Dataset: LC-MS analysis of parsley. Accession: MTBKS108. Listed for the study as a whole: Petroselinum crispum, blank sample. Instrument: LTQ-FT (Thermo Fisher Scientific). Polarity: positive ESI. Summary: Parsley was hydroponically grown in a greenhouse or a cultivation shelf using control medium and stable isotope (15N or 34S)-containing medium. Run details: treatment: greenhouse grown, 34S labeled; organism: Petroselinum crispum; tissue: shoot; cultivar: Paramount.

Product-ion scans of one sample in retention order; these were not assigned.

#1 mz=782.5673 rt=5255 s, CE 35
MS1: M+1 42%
mz_array = { 455.525,459.281,497.396,502.355,503.267,520.545,521.598,573.289,599.366,600.746,621.543,765.403 };
intensity_array = { 29,50,30,999,398,623,297,70,41,113,28,53 };

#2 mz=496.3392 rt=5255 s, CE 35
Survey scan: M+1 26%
mz_array = { 184.040,185.112,478.421,479.374 };
intensity_array = { 291,86,63,999 };

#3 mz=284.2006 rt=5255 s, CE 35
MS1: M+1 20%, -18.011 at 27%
mz_array = { 121.930,129.946,144.117,156.078,157.061,158.078,160.042,161.084,168.130,170.134,171.130,172.088,174.138,176.173,182.112,183.129,184.051,185.021,186.098,199.081,200.012,212.135,213.122,214.198,242.254,254.210,256.305,266.284 };
intensity_array = { 69,285,37,370,999,102,25,25,80,76,25,55,24,36,40,27,37,55,159,100,284,25,27,29,86,54,483,81 };

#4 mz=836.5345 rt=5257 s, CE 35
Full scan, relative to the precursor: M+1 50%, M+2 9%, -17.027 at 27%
mz_array = { 313.292,314.302,318.344,335.303,336.358,354.157,453.245,540.283,541.424,542.366,563.401,564.292,573.474,574.575,576.632,589.816,591.320,592.427,594.729,609.175,616.580,682.587,748.450,766.435,784.422,802.378,819.051,820.232 };
intensity_array = { 291,323,38,175,176,31,46,35,140,177,161,179,113,776,30,31,176,595,45,76,30,46,64,87,124,453,60,999 };

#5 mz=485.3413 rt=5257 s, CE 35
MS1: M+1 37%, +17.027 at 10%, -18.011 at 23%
mz_array = { 215.024,218.935,245.125,257.172,258.151,259.239,269.259,271.054,285.206,287.200,311.151,315.255,329.304,331.390,341.375,343.384,345.356,353.325,355.423,357.399,359.406,361.197,385.324,386.309,387.298,401.414,457.526,467.465 };
intensity_array = { 153,240,175,221,136,184,143,153,142,173,138,206,170,192,255,357,127,135,125,180,458,166,146,216,360,293,561,999 };

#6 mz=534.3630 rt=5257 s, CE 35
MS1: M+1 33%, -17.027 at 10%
mz_array = { 179.176,181.220,184.054,195.026,230.967,269.229,282.333,284.280,287.328,294.352,295.324,318.128,384.443,404.407,407.365,439.251,474.481,475.297,479.419,488.732,490.228,492.164,498.522,505.213,506.987,515.266,516.514 };
intensity_array = { 60,140,246,49,49,60,319,182,159,60,86,44,60,51,99,117,363,671,140,90,70,64,44,114,55,96,999 };

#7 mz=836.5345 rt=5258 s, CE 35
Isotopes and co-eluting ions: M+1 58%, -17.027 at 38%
mz_array = { 261.219,262.245,313.250,317.297,331.084,335.269,353.306,453.127,467.135,489.318,496.264,509.307,539.383,541.256,563.271,573.462,574.576,575.614,589.287,591.365,593.218,615.467,747.419,765.302,783.281,801.284,818.451,819.259 };
intensity_array = { 97,29,653,73,38,387,39,24,76,34,40,34,62,381,337,813,72,112,31,999,40,43,86,56,150,521,132,952 };

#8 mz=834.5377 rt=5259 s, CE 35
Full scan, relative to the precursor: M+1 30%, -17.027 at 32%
mz_array = { 243.240,261.082,313.388,335.324,353.292,419.399,451.279,465.534,496.358,539.352,561.285,573.392,590.805,591.422,597.229,603.548,665.774,720.875,744.836,745.614,763.387,781.521,799.492,817.184,817.905 };
intensity_array = { 54,53,317,239,63,43,44,25,51,348,254,551,91,479,21,23,31,25,29,31,130,103,266,999,26 };

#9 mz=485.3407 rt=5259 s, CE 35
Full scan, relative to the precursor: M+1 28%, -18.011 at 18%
mz_array = { 209.009,219.201,231.104,232.998,245.122,259.166,261.233,287.312,301.211,307.263,315.169,331.372,341.250,343.278,345.249,347.234,357.385,359.356,369.334,373.453,383.307,386.218,387.280,401.383,429.468,439.516,457.473,467.428 };
intensity_array = { 154,198,152,171,185,172,178,167,183,145,151,177,207,622,181,133,318,300,232,216,173,344,524,268,187,152,690,999 };

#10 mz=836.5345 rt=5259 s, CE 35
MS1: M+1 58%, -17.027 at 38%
mz_array = { 261.220,313.248,314.254,317.314,318.252,335.192,336.350,337.262,338.342,467.274,468.289,489.431,541.276,542.217,563.221,564.280,573.479,574.478,576.414,581.019,591.405,592.451,628.626,748.420,784.520,790.664,802.414,820.202 };
intensity_array = { 30,280,231,28,45,154,143,40,41,26,28,35,179,167,82,142,180,656,49,27,208,445,28,44,142,31,327,999 };

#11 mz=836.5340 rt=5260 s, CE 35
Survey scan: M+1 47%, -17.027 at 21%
mz_array = { 261.167,313.281,317.311,335.260,337.360,353.114,435.130,453.222,467.090,539.306,540.651,541.309,563.257,573.444,574.594,575.580,591.269,592.243,593.432,608.208,747.385,765.477,783.417,800.845,801.533,819.224 };
intensity_array = { 48,426,41,328,40,23,31,47,62,36,62,260,249,645,24,65,544,32,26,32,56,94,109,108,199,999 };

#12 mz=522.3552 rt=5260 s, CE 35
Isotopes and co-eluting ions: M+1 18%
mz_array = { 183.990,337.261,504.418 };
intensity_array = { 999,104,713 };

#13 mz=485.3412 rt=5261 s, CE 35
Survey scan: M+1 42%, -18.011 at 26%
mz_array = { 217.089,219.026,221.191,233.136,245.127,257.212,259.227,261.158,271.215,301.160,313.317,327.188,331.307,341.267,343.276,345.263,357.365,359.337,369.359,371.262,372.660,385.310,386.298,387.278,401.402,429.371,457.430,467.428 };
intensity_array = { 144,177,149,206,125,152,239,172,123,140,120,147,270,158,344,143,260,346,154,120,189,139,255,505,207,240,814,999 };

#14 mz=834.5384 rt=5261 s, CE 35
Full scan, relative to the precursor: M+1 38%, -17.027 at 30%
mz_array = { 261.201,313.279,317.255,335.311,419.138,443.091,451.307,465.173,481.500,496.503,539.323,561.401,573.463,574.093,591.205,595.133,614.462,615.721,665.553,682.951,700.608,745.272,763.242,781.527,798.494,799.465,816.608,817.355 };
intensity_array = { 147,560,105,567,41,28,30,122,23,116,413,459,987,30,957,23,35,23,28,35,37,34,56,155,52,439,187,999 };

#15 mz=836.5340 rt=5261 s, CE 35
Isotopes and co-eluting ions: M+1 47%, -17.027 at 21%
mz_array = { 261.182,313.329,314.327,317.299,335.279,336.302,354.337,467.105,517.535,539.368,540.473,541.346,542.333,563.363,564.363,573.375,574.481,576.349,591.232,592.328,616.633,628.457,748.153,766.384,784.502,802.435,819.345,820.261 };
intensity_array = { 41,465,311,82,274,287,39,43,46,33,107,158,329,200,194,244,685,123,192,683,95,33,82,64,176,549,51,999 };

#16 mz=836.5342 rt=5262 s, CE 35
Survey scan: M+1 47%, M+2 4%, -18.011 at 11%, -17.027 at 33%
mz_array = { 243.177,261.168,313.293,317.336,335.401,337.151,453.311,467.248,496.536,497.470,539.374,541.235,562.492,563.385,573.472,574.933,575.724,591.301,592.408,593.388,597.584,608.122,665.490,747.443,765.326,783.340,801.372,819.204 };
intensity_array = { 45,53,563,71,310,38,27,74,36,34,25,336,26,229,883,85,38,535,51,32,33,47,25,108,112,122,392,999 };

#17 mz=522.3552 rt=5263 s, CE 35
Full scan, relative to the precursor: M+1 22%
mz_array = { 184.071,337.357,504.441 };
intensity_array = { 999,36,683 };

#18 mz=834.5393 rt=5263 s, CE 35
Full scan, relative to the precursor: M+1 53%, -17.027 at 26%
mz_array = { 243.308,261.264,313.345,317.311,335.257,353.211,369.155,451.540,465.056,469.425,496.402,499.414,507.191,525.186,539.232,561.378,573.546,590.721,591.433,608.377,665.374,681.663,745.292,763.449,781.434,799.338,816.582,817.286 };
intensity_array = { 59,86,595,38,447,61,27,37,30,42,85,28,20,51,333,233,999,52,765,42,35,24,95,84,143,412,126,922 };

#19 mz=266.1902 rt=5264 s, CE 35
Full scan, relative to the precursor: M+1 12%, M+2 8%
mz_array = { 116.953,117.944,131.072,144.031,145.031,167.118,168.105,170.006,180.056,181.003,182.020,183.061,184.096,194.084,195.101,196.091,199.953,207.129,208.149,209.151,210.146,222.172,223.247,224.165,236.251,237.157,249.267,264.177 };
intensity_array = { 184,107,57,70,40,73,93,36,201,390,999,59,45,794,880,490,43,34,370,181,140,187,79,42,48,49,45,59 };

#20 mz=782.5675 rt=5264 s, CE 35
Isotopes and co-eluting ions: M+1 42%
mz_array = { 313.061,319.173,387.417,445.285,454.533,492.323,500.197,502.388,503.479,504.470,513.434,519.950,521.453,522.418,524.194,555.421,589.555,592.590,604.346,622.431,643.372,670.558,671.513,686.252,686.961,695.643,748.398,756.050 };
intensity_array = { 26,27,147,47,33,35,63,240,211,347,22,56,218,54,42,33,28,46,25,102,999,58,66,63,20,33,28,29 };

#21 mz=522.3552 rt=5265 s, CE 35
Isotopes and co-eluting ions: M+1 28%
mz_array = { 184.035,337.283,503.798,504.404 };
intensity_array = { 999,25,46,634 };

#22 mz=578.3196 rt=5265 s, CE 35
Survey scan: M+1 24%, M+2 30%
mz_array = { 164.964,177.025,191.022,207.087,208.995,220.979,234.930,237.042,249.137,251.070,253.051,265.001,277.066,278.901,280.919,309.093,325.140,337.017,352.958,380.990,452.734,469.031,470.162,470.968,503.387,542.522,559.503,560.454 };
intensity_array = { 113,351,36,67,185,397,34,999,90,150,160,453,31,76,161,298,122,32,104,31,46,105,48,451,31,47,63,64 };

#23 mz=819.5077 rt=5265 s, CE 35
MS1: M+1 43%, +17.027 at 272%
mz_array = { 243.111,261.187,348.185,351.296,353.197,453.238,467.249,469.030,508.335,509.677,527.447,540.076,541.326,545.330,563.351,573.571,575.623,591.345,593.584,625.733,681.517,742.958,747.298,783.339,801.287 };
intensity_array = { 22,56,24,23,58,38,83,23,21,24,33,32,270,35,200,347,27,999,65,30,50,34,117,178,751 };

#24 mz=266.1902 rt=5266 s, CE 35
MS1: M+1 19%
mz_array = { 106.906,107.887,116.966,118.027,129.987,144.075,159.108,167.190,168.014,180.088,181.013,182.022,183.117,194.101,195.093,196.105,197.151,208.084,209.134,210.042,222.053,223.228,224.104,236.158,238.242,250.197,250.996,264.331 };
intensity_array = { 50,49,202,165,55,47,41,123,135,202,384,999,61,891,959,414,52,277,250,173,139,70,53,46,85,37,117,72 };

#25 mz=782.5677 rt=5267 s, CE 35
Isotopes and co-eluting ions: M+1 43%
mz_array = { 295.298,319.191,379.376,387.386,437.333,475.292,502.435,503.543,504.391,520.370,521.339,522.377,538.295,600.265,601.824,622.516,643.498,646.390,686.537,710.518,730.907,739.391,740.986,751.379,756.534,766.809 };
intensity_array = { 30,32,46,210,69,116,257,622,143,293,421,168,171,339,39,358,999,53,39,77,118,74,62,75,43,53 };

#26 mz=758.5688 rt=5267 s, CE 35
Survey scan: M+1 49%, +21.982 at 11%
mz_array = { 281.232,299.694,341.099,353.279,461.544,465.244,467.259,470.430,479.299,496.347,502.189,535.330,543.284,559.076,561.373,567.316,568.388,571.271,573.370,581.594,613.628,626.364,687.759,689.600,705.257,712.590,723.454,741.495 };
intensity_array = { 287,122,105,410,142,409,120,142,228,545,501,602,126,337,999,133,137,194,158,160,145,195,128,211,386,144,119,213 };

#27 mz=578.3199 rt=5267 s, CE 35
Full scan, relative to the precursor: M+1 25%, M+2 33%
mz_array = { 164.952,176.981,191.019,207.068,208.965,220.963,237.125,249.097,251.014,252.967,265.021,279.019,280.935,297.015,309.078,324.373,325.128,336.919,340.961,352.923,408.876,428.705,435.243,452.950,468.867,470.281,470.931,560.423 };
intensity_array = { 174,521,100,191,177,474,999,56,200,328,622,71,380,39,346,35,107,91,36,157,39,55,56,75,167,135,644,54 };

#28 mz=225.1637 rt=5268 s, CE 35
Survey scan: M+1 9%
mz_array = { 78.991,91.008,104.934,114.951,116.890,128.155,129.092,131.106,140.974,142.026,143.024,145.142,152.992,153.994,155.036,156.038,157.101,159.157,166.999,168.146,169.025,181.110,182.063,183.016,184.068,196.165,197.151,207.098 };
intensity_array = { 51,105,115,67,154,64,236,85,569,54,123,77,265,320,999,44,59,40,134,176,604,92,90,450,105,86,164,44 };

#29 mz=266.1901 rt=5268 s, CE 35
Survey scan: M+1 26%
mz_array = { 116.963,118.040,130.950,157.193,167.128,168.024,179.021,179.968,181.071,182.051,183.121,184.170,186.138,194.078,195.063,196.124,208.176,209.239,210.108,222.145,223.067,224.197,236.202,238.227,248.121,250.097,250.963,264.221 };
intensity_array = { 281,136,45,31,59,87,35,176,453,999,50,39,32,699,899,431,376,146,94,161,82,61,99,69,37,57,107,46 };

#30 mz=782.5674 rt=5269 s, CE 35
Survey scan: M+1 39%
mz_array = { 319.082,370.312,392.353,444.270,479.376,486.508,502.682,503.949,504.598,520.425,521.385,522.395,577.062,612.000,622.261,626.291,643.472,659.390,671.401,684.820,707.409,722.816,724.624,739.346,741.205,748.713,756.292,766.502 };
intensity_array = { 159,124,69,50,166,96,470,593,84,406,590,179,43,83,263,83,999,129,93,45,269,72,48,83,55,65,96,122 };

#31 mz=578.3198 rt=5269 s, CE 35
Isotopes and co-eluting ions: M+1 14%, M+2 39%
mz_array = { 165.009,177.027,207.048,208.991,221.080,222.982,234.970,237.073,249.128,250.939,252.892,263.087,264.913,279.005,281.006,296.839,309.024,324.955,336.830,341.090,352.881,435.308,452.749,468.787,470.176,470.982,559.445,560.515 };
intensity_array = { 105,439,164,212,438,56,43,999,111,166,210,45,528,105,349,47,339,232,68,62,112,42,95,141,86,607,58,70 };

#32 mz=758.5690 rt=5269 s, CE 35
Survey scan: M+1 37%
mz_array = { 339.029,340.396,399.243,402.743,407.463,421.395,465.391,490.346,496.724,502.599,520.793,525.346,534.339,535.458,543.437,561.172,573.423,577.020,593.694,607.379,624.800,670.367,677.352,697.353,698.507,723.846,728.433,740.752 };
intensity_array = { 176,294,353,167,208,362,777,190,237,584,167,181,158,770,189,180,999,190,163,167,240,272,181,317,204,185,303,782 };

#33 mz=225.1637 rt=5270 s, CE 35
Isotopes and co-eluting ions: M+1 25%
mz_array = { 78.903,90.914,104.927,115.061,117.021,128.059,128.992,131.021,141.025,141.933,142.922,145.079,152.958,154.019,155.099,157.006,159.150,167.011,168.002,169.039,181.057,182.101,183.037,184.087,195.249,196.078,197.109,207.088 };
intensity_array = { 56,95,79,44,126,61,210,69,548,53,127,51,184,301,999,43,45,128,146,575,110,82,391,102,43,75,127,48 };

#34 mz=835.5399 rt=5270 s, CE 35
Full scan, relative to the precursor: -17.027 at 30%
mz_array = { 335.360,336.156,370.259,391.273,418.818,419.886,466.419,496.418,497.516,539.538,540.356,543.109,556.145,560.956,562.416,573.710,574.454,591.501,592.440,664.640,673.239,682.762,746.376,764.453,776.662,782.342,800.375,818.302 };
intensity_array = { 169,102,48,65,33,50,32,164,112,94,275,87,43,53,114,94,513,239,353,100,40,58,72,108,52,121,458,999 };

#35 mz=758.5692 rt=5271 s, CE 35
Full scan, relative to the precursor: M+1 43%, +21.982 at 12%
mz_array = { 281.021,397.488,429.222,433.007,440.426,465.425,478.489,496.330,502.377,512.386,522.701,535.471,541.813,543.519,555.451,561.456,562.556,573.607,576.009,601.429,603.656,637.378,669.888,705.366,708.131,728.279,739.996,740.629 };
intensity_array = { 352,367,216,187,313,585,960,489,233,186,469,721,240,199,339,999,386,678,187,229,290,234,182,434,208,330,233,403 };

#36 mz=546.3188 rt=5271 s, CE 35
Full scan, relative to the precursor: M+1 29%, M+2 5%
mz_array = { 289.262,293.258,319.179,337.297,380.290,387.387,405.255,502.497,503.268,527.681,528.379 };
intensity_array = { 23,23,58,26,21,22,999,22,31,28,103 };

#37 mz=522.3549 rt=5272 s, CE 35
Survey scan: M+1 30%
mz_array = { 183.989,185.101,338.400,418.997,463.350,504.678,505.412 };
intensity_array = { 999,220,26,21,25,83,853 };

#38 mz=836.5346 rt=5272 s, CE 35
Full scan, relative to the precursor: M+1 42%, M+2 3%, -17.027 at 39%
mz_array = { 260.185,313.226,314.202,336.220,337.222,355.185,473.233,498.740,529.307,541.240,542.298,543.274,564.336,565.254,570.271,573.571,574.755,575.496,576.424,592.496,593.505,610.378,622.550,767.456,785.838,803.501,804.500,821.383 };
intensity_array = { 62,999,90,145,424,57,65,53,109,588,78,250,126,293,56,123,300,846,98,90,364,108,56,54,97,245,50,807 };

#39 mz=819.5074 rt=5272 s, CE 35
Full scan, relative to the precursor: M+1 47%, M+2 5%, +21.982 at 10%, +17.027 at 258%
mz_array = { 243.221,261.218,313.298,314.273,317.360,335.361,336.365,354.090,365.280,541.182,542.203,563.154,564.330,573.339,574.632,591.627,592.456,599.862,616.460,637.290,646.443,682.570,748.091,761.457,766.265,771.786,784.394,802.417 };
intensity_array = { 28,64,119,113,37,139,36,25,49,92,57,32,62,52,130,218,619,37,24,139,39,37,77,999,102,28,44,302 };

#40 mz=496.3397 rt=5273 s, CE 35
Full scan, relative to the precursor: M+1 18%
mz_array = { 183.988,419.311,478.362 };
intensity_array = { 356,25,999 };

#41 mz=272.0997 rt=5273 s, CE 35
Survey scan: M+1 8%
mz_array = { 203.060,204.043,254.204 };
intensity_array = { 501,999,28 };

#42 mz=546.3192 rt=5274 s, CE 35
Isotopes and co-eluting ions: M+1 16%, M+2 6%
mz_array = { 210.111,289.225,319.280,337.284,380.237,405.286,448.404,503.295,528.221 };
intensity_array = { 20,22,36,28,27,999,29,29,134 };

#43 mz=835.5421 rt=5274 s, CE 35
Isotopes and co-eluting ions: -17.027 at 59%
mz_array = { 261.228,262.215,313.240,314.364,318.347,335.328,336.393,345.338,496.416,497.444,539.688,540.400,561.896,573.925,574.570,576.874,581.504,591.719,592.540,609.430,682.513,764.401,777.809,782.370,789.507,800.522,817.926,818.568 };
intensity_array = { 92,74,285,358,96,317,123,69,291,308,216,92,334,336,999,82,93,244,324,133,80,80,69,117,88,477,785,594 };

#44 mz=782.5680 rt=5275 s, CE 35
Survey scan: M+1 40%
mz_array = { 315.363,328.915,443.513,485.484,502.393,518.583,520.371,599.513,614.326,648.466,715.457,722.758 };
intensity_array = { 30,52,24,27,999,30,609,39,54,101,46,30 };

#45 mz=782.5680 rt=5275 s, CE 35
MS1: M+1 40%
mz_array = { 255.128,502.434,503.318,520.479,521.368,599.546,621.146,764.487,765.857 };
intensity_array = { 38,999,380,495,263,75,20,33,34 };

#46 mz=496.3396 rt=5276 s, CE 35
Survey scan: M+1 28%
mz_array = { 183.999,419.398,478.365 };
intensity_array = { 377,23,999 };

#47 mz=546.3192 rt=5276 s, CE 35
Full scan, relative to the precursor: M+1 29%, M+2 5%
mz_array = { 289.236,319.296,337.327,380.295,387.341,405.297,448.344,503.137,528.411 };
intensity_array = { 20,30,23,28,29,999,31,32,99 };

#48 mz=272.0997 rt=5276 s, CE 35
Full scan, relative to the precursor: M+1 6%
mz_array = { 202.994,204.085,254.215 };
intensity_array = { 485,999,22 };

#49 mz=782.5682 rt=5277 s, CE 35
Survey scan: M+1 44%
mz_array = { 410.196,493.311,502.344,520.425,599.608,602.176,669.427,718.459,724.809 };
intensity_array = { 55,26,999,372,57,25,40,32,22 };

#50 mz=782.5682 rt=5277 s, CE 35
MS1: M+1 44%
mz_array = { 385.280,443.454,444.390,502.471,503.470,520.457,521.385,585.352,603.340,609.290,625.554,641.601,663.794,668.448,709.617,723.432 };
intensity_array = { 81,46,55,999,390,823,334,25,37,105,47,84,31,73,49,87 };

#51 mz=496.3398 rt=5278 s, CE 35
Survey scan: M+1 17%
mz_array = { 184.117,419.463,478.385 };
intensity_array = { 305,29,999 };
